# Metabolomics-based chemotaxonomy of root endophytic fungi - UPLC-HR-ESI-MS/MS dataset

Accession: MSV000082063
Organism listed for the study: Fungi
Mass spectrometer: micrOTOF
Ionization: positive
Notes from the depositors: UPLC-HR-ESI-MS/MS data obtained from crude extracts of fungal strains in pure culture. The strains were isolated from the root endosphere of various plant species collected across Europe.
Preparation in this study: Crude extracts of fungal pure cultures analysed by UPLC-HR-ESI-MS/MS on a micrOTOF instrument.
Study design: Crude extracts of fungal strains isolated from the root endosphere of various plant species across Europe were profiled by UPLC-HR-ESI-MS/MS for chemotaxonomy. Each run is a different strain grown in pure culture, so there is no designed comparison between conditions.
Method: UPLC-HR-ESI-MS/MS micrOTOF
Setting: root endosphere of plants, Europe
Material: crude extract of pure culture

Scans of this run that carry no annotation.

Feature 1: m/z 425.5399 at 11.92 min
	411.653=703
	255.151=661
	239.139=697
	239.129=668
	205.080=788
	189.080=809
	187.137=844
	161.093=908
	161.085=795
	149.128=830
	149.121=676
	147.119=879
	147.111=999
	133.096=760
	133.089=718
	95.085=802
	95.079=915
	95.073=725

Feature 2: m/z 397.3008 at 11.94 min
	253.146=550
	249.151=521
	249.141=565
	231.028=521
	231.018=608
	195.127=478
	195.118=956
	195.109=999
	195.100=550
	174.098=507
	169.098=521
	143.095=492
	135.118=753
	135.111=753
	133.111=608
	133.103=927
	133.096=637
	131.074=492

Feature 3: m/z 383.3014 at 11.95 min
	276.160=402
	203.193=402
	203.184=938
	203.175=999
	203.166=487
	185.984=426
	185.041=414
	165.173=487
	165.165=609
	147.150=573
	147.142=755
	147.134=439
	133.111=366
	133.103=512
	133.096=366
	102.142=463
	102.135=536
	102.129=512

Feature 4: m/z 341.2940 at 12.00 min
	165.974=301
	143.087=301
	125.094=301
	125.087=301
	117.094=310
	117.087=320
	109.111=340
	109.105=630
	109.098=689
	109.092=369
	109.058=340
	103.081=310
	103.074=349
	97.096=320
	95.092=514
	95.085=892
	95.079=999
	95.073=553

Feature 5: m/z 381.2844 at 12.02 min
	298.165=311
	245.048=368
	214.007=452
	213.997=528
	167.039=424
	167.031=556
	167.023=377
	160.972=320
	157.112=537
	157.104=867
	157.096=999
	157.088=792
	157.080=320
	111.117=377
	111.111=330
	95.092=500
	95.085=801
	95.079=594

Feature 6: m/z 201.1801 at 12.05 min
	173.135=859
	119.102=460
	106.029=999
	95.104=340
	95.098=539
	95.092=360

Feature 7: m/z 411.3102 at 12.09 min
	286.181=353
	286.170=382
	199.104=321
	189.089=428
	189.080=325
	183.119=403
	183.111=475
	147.111=314
	109.111=492
	109.105=913
	109.098=999
	109.092=642
	97.109=335
	97.103=617
	97.096=585
	95.092=310
	95.085=603
	95.079=575

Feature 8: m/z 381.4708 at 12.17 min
	183.111=290
	183.102=285
	173.127=199
	173.119=210
	143.064=220
	111.124=220
	111.117=457
	111.111=500
	111.104=242
	109.085=188
	107.084=263
	97.109=285
	97.103=188
	95.098=306
	95.092=585
	95.085=999
	95.079=988
	95.073=489

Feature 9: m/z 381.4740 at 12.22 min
	254.178=475
	250.114=524
	250.104=524
	226.159=508
	214.183=491
	214.016=475
	214.007=508
	138.125=475
	121.064=491
	109.111=753
	109.105=982
	109.098=573
	102.135=475
	102.129=524
	95.098=819
	95.092=982
	95.085=999
	95.079=770

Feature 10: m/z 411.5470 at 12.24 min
	191.111=600
	191.103=979
	191.094=836
	173.094=934
	173.085=999
	173.077=555
	145.100=503
	145.092=483
	135.118=483
	135.111=496
	125.130=516
	125.123=509
	119.088=470
	117.073=496
	117.066=483
	109.098=783
	109.092=692
	107.084=477

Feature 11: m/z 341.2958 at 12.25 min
	324.161=799
	265.014=913
	188.120=657
	188.112=913
	173.094=685
	169.106=657
	169.098=942
	135.954=714
	133.096=714
	119.019=685
	111.117=628
	111.111=799
	107.091=628
	107.084=999
	107.078=771
	97.103=742
	97.096=714
	95.079=828

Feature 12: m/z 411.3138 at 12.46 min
	268.166=335
	197.128=605
	191.094=618
	173.094=579
	170.090=322
	163.139=322
	145.092=999
	139.937=835
	135.111=315
	131.081=598
	123.114=519
	121.099=335
	119.088=322
	109.098=979
	109.058=480
	107.091=723
	95.085=427
	95.079=486
